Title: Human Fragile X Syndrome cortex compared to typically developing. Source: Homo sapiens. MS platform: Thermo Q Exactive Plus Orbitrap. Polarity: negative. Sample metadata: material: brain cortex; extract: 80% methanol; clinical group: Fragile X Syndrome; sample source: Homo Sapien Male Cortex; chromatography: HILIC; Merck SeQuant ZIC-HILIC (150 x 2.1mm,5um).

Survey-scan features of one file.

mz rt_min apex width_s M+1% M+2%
128.039 5.54 6.8e4 7 - -
181.036 5.54 6.3e4 20 - -
294.994 5.54 5.7e4 34 - -
216.056 5.54 5.4e4 10 - -
261.078 5.54 5.3e4 11 - -
260.125 5.54 5.1e4 5 - -
140.071 5.54 4.9e4 7 - -
133.991 5.54 4.0e4 10 - -
151.039 5.54 3.8e4 14 - -
579.119 5.54 3.8e4 33 - -
182.988 5.54 3.0e4 9 - -
235.039 5.56 3.6e4 19 - -
363.062 5.56 3.2e4 11 - -
247.063 5.59 1.9e5 11 6 -
151.006 5.59 1.2e5 23 - -
302.001 5.59 1.0e5 33 - -
507.146 5.59 6.8e4 21 20 -
246.067 5.59 6.0e4 9 - -
103.014 5.59 4.7e4 24 - -
137.060 5.59 4.0e4 10 - -
213.143 5.59 3.9e4 87 - -
96.968 5.59 3.9e4 7 - -
152.001 5.59 3.5e4 13 - -
209.076 5.59 3.5e4 10 - -
83.024 5.61 2.3e5 16 - -
322.115 5.61 1.3e5 28 - -
136.051 5.61 1.1e5 10 - -
128.039 5.61 7.6e4 6 - -
124.050 5.61 6.2e4 6 - -
110.035 5.61 5.7e4 10 - -
182.027 5.61 4.5e4 16 - -
230.114 5.62 1.5e5 43 - -
129.018 5.64 2.0e5 17 - -
107.043 5.64 8.3e4 9 - -
145.086 5.64 3.7e4 39 - -
119.024 5.64 3.2e4 7 - -
201.077 5.64 3.2e4 6 - -
184.062 5.64 3.2e4 7 - -
267.029 5.64 3.0e4 4 - -
127.050 5.64 2.9e4 20 - -
485.164 5.66 9.1e4 19 - -
128.029 5.66 8.7e4 13 - -
119.034 5.68 3.0e5 13 - -
89.032 5.68 1.1e5 7 - -
121.051 5.68 1.0e5 22 - -
89.014 5.68 8.5e4 6 - -
219.087 5.68 7.4e4 26 - -
308.126 5.68 6.6e4 30 - -
825.218 5.68 5.8e4 23 - -
189.077 5.68 5.7e4 9 - -
175.062 5.68 5.5e4 7 - -
144.056 5.68 5.5e4 7 - -
128.049 5.68 4.9e4 9 - -
198.078 5.68 4.8e4 7 - -
218.080 5.68 4.0e4 17 - -
128.019 5.68 3.6e4 13 - -
155.107 5.68 3.5e4 26 - -
266.930 5.68 3.2e4 9 - -
182.988 5.68 2.9e4 9 - -
190.073 5.68 2.9e4 10 - -
293.070 5.69 5.2e4 20 - -
105.045 5.71 1.2e5 11 - -
118.040 5.71 9.9e4 19 - -
803.237 5.71 6.6e4 19 - -
267.050 5.71 4.4e4 16 - -
183.067 5.71 3.5e4 14 - -
116.024 5.71 3.0e4 7 - -
228.089 5.71 4.6e4 6 - -
293.081 5.71 2.9e4 24 - -
478.162 5.73 1.1e5 33 - -
542.144 5.73 8.8e4 26 - -
150.016 5.73 8.2e4 34 - -
307.054 5.73 4.4e4 24 - -
164.115 5.73 4.2e4 144 - -
280.079 5.73 3.8e4 8 - -
351.056 5.73 3.5e4 19 - -
186.114 5.73 3.4e4 23 - -
151.050 5.73 3.2e4 20 - -
305.030 5.74 6.8e4 25 - -
121.028 5.76 3.0e5 43 - -
573.111 5.76 8.2e4 26 - -
237.092 5.76 4.2e4 13 - -
165.018 5.76 4.0e4 17 - -
559.142 5.76 3.2e4 23 - -
146.965 5.76 3.1e4 11 - -
176.056 5.78 1.9e5 23 - -
89.020 5.78 1.3e5 6 - -
136.027 5.78 1.1e5 10 - -
847.201 5.78 7.1e4 26 - -
189.131 5.78 4.4e4 110 - -
95.024 5.78 4.2e4 7 - -
96.008 5.78 3.5e4 22 - -
479.165 5.78 3.2e4 20 - -
118.050 5.78 3.2e4 10 - -
182.049 5.78 3.2e4 14 - -
365.051 5.78 3.4e4 30 - -
590.196 5.78 2.9e4 27 - -
418.098 5.80 1.9e5 30 - -
157.051 5.80 1.1e5 22 - -
134.035 5.80 1.0e5 20 - -
